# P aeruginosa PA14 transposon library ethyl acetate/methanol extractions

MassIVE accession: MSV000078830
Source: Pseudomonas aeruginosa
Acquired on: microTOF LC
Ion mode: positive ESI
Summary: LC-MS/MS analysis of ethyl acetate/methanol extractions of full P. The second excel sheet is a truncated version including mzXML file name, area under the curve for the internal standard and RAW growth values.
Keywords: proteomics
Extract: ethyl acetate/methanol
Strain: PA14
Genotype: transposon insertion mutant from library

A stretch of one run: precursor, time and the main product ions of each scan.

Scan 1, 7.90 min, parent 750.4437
strong (>30%): 709.3792 710.3833 711.3914
medium (5-30%): 74.0954 243.9527 260.1721 275.1555 289.1910 331.1269 401.1888 515.1611 562.8580 631.4401 654.3253 693.3433 694.3456 695.3484 712.3784

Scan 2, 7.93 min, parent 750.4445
strong (>30%): 709.3801 711.3843
medium (5-30%): 387.2066 693.3513 709.2144 710.3762 712.3799
weak (<5%): 189.1643 251.0829 253.0968 265.0818 269.0967 380.8863 521.2565 523.2228 539.2501 615.5425 646.7491 654.3248 695.3499 706.3181 723.9421

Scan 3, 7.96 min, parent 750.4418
strong (>30%): 709.3793 710.3859 711.3708
medium (5-30%): 166.0952 267.1784 409.1426 441.2990 454.3281 488.1809 505.1837 656.3129 693.3419 694.3376 695.3527 712.3832
weak (<5%): 164.1460 257.9865 331.1520 333.0662 452.3603 521.2589 713.3522

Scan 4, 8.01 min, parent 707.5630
strong (>30%): 122.0981 123.1030
medium (5-30%): 205.1171 256.2289 419.2535 474.3009 475.3306 530.3433 531.3869 705.4959

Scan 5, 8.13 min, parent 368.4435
strong (>30%): 139.1455 199.1461 324.3236

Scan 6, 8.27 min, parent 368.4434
strong (>30%): 284.2907 324.3304

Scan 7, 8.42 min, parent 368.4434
strong (>30%): 324.3262 366.7867
medium (5-30%): 325.3293

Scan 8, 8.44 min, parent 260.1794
strong (>30%): 175.0632
medium (5-30%): 146.0632 147.0698 158.0627 170.0950 174.0619 176.0612 178.8927 188.0573 202.0885 244.9292 258.1950

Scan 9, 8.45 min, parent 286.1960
strong (>30%): 186.0548
medium (5-30%): 146.0632 147.0740 156.0816 175.0672 184.0702 185.0747 188.0727 189.0849 199.1005 202.0901 212.1041 214.0859 216.1145 284.2479

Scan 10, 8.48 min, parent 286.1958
strong (>30%): 175.0637 186.0576
medium (5-30%): 132.0797 146.0635 147.0744 159.0743 161.0500 174.0584 176.0699 187.0726 188.0700 189.0853 190.0858 201.0844 202.0921 214.1237 228.1210 237.1324 240.1354 241.2330 268.2744 284.3301

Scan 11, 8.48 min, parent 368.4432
strong (>30%): 116.0781 324.3177 361.3156 366.2269
medium (5-30%): 184.8931 237.1127
